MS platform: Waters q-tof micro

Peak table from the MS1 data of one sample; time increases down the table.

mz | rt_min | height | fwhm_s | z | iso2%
750.561 | 3.73 | 2.2e3 | 4 | 1 | -
694.523 | 3.73 | 1.8e3 | 2 | 1 | -
791.549 | 3.73 | 1.5e3 | 1 | - | -
864.621 | 3.74 | 1.8e3 | 4 | - | -
844.528 | 3.74 | 9.2e3 | 8 | - | -
814.541 | 3.74 | 1.0e4 | 2 | 1 | 16
855.571 | 3.74 | 3.8e3 | 4 | - | -
928.587 | 3.74 | 2.4e3 | 4 | 1 | -
712.491 | 3.75 | 2.8e3 | 3 | 1 | -
662.478 | 3.75 | 2.2e3 | 3 | 1 | -
841.557 | 3.75 | 1.7e3 | 4 | - | -
743.543 | 3.75 | 3.6e3 | 4 | - | -
796.514 | 3.75 | 3.2e3 | 7 | - | -
1168.813 | 3.75 | 1.7e3 | 1 | 2 | -
740.577 | 3.75 | 2.2e3 | 2 | - | -
846.527 | 3.76 | 6.2e3 | 8 | - | -
840.552 | 3.76 | 3.8e3 | 3 | - | -
760.563 | 3.76 | 3.1e3 | 3 | 1 | -
690.558 | 3.76 | 2.2e3 | 2 | - | -
724.540 | 3.76 | 3.2e3 | 3 | - | -
814.604 | 3.76 | 2.7e3 | 3 | - | -
912.581 | 3.76 | 1.8e3 | 2 | - | -
468.441 | 3.76 | 1.7e3 | 3 | - | -
692.524 | 3.77 | 1.1e4 | 3 | 1 | -
740.552 | 3.77 | 4.9e3 | 3 | 1 | -
734.563 | 3.77 | 4.0e3 | 4 | - | -
810.590 | 3.77 | 3.8e3 | 4 | - | -
699.543 | 3.77 | 6.3e3 | 3 | 1 | -
903.582 | 3.77 | 1.9e3 | 4 | - | -
736.589 | 3.77 | 1.7e3 | 1 | 1 | -
820.584 | 3.77 | 1.7e3 | 2 | - | -
715.529 | 3.77 | 1.9e3 | 2 | - | -
903.571 | 3.77 | 1.9e3 | 4 | - | -
873.551 | 3.77 | 1.5e3 | 3 | - | -
766.538 | 3.78 | 3.2e3 | 2 | - | -
847.529 | 3.78 | 2.7e3 | 9 | - | -
743.542 | 3.78 | 2.6e3 | 3 | - | -
735.570 | 3.78 | 1.5e3 | 5 | - | -
736.568 | 3.78 | 1.5e3 | 2 | - | -
790.572 | 3.78 | 1.2e4 | 4 | 1 | -
